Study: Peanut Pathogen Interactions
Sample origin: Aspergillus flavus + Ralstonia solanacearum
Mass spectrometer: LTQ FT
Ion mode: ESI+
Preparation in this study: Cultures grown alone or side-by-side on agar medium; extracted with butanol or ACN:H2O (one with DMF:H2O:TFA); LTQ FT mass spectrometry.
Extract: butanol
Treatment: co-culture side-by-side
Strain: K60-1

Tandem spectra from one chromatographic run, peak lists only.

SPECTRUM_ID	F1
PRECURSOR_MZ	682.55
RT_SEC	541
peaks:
464.2897; 0.11
507.3377; 0.21
508.3219; 0.18
509.2714; 0.31
521.2896; 0.08
551.2458; 0.39
552.2598; 0.15
566.3442; 0.11
569.1393; 0.14
592.2327; 0.07
593.1835; 0.13
594.2606; 0.14
595.3028; 0.13
607.3290; 0.08
621.6398; 0.18
622.7081; 0.07
636.3481; 0.08
637.5074; 0.16
638.3531; 0.27
639.4831; 0.14
646.2482; 0.14
649.3965; 0.21
650.3828; 0.13
653.1616; 0.09
654.3743; 0.07
663.3883; 1.00
664.3296; 0.99
665.3600; 0.22

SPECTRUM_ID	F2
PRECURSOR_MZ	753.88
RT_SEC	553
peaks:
507.4045; 0.06
525.3750; 0.07
551.1916; 0.16
553.4763; 0.06
591.2677; 0.07
595.3308; 0.23
596.3613; 0.08
621.4191; 0.08
632.9916; 0.07
638.3765; 0.08
665.3103; 0.11
666.3129; 0.07
679.3544; 0.58
680.4094; 0.08
691.3284; 0.09
692.6661; 0.07
693.3973; 0.09
695.4823; 0.10
707.1792; 0.11
708.7301; 0.11
709.3693; 0.40
710.3495; 0.08
711.2704; 0.07
717.2487; 0.07
721.3545; 0.29
723.3566; 0.10
735.2771; 1.00
736.3154; 0.27

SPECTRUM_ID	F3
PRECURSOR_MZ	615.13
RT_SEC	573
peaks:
349.1702; 0.05
452.2658; 0.04
459.2314; 0.04
472.1622; 0.06
473.1086; 0.08
482.2092; 0.05
499.2021; 0.08
501.2448; 0.05
510.1137; 0.04
511.1436; 0.05
526.3165; 0.05
528.9047; 0.04
553.3300; 0.05
554.1254; 0.05
555.0664; 0.08
557.1262; 0.07
568.2104; 0.08
569.1857; 0.07
570.3065; 0.19
571.3378; 0.14
578.1522; 0.07
579.2148; 0.06
582.1865; 0.06
586.3554; 0.06
592.4177; 0.04
596.2274; 0.58
597.1494; 1.00
598.1630; 0.05

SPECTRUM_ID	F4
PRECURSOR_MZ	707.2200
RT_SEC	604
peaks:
419.2540; 0.16
437.1826; 0.09
451.1719; 0.08
463.2874; 0.15
504.3571; 0.07
507.2934; 1.00
508.3900; 0.07
547.3060; 0.13
548.2543; 0.10
563.3309; 0.07
591.2766; 0.34
592.2002; 0.08
619.3512; 0.15
632.3279; 0.08
633.4034; 0.08
635.2548; 0.09
644.6089; 0.07
647.1568; 0.14
649.1886; 0.11
661.4222; 0.11
662.2644; 0.10
663.2197; 0.42
664.4698; 0.15
665.4508; 0.10
671.1100; 0.10
675.4493; 0.40
688.4702; 0.66
689.3727; 0.67
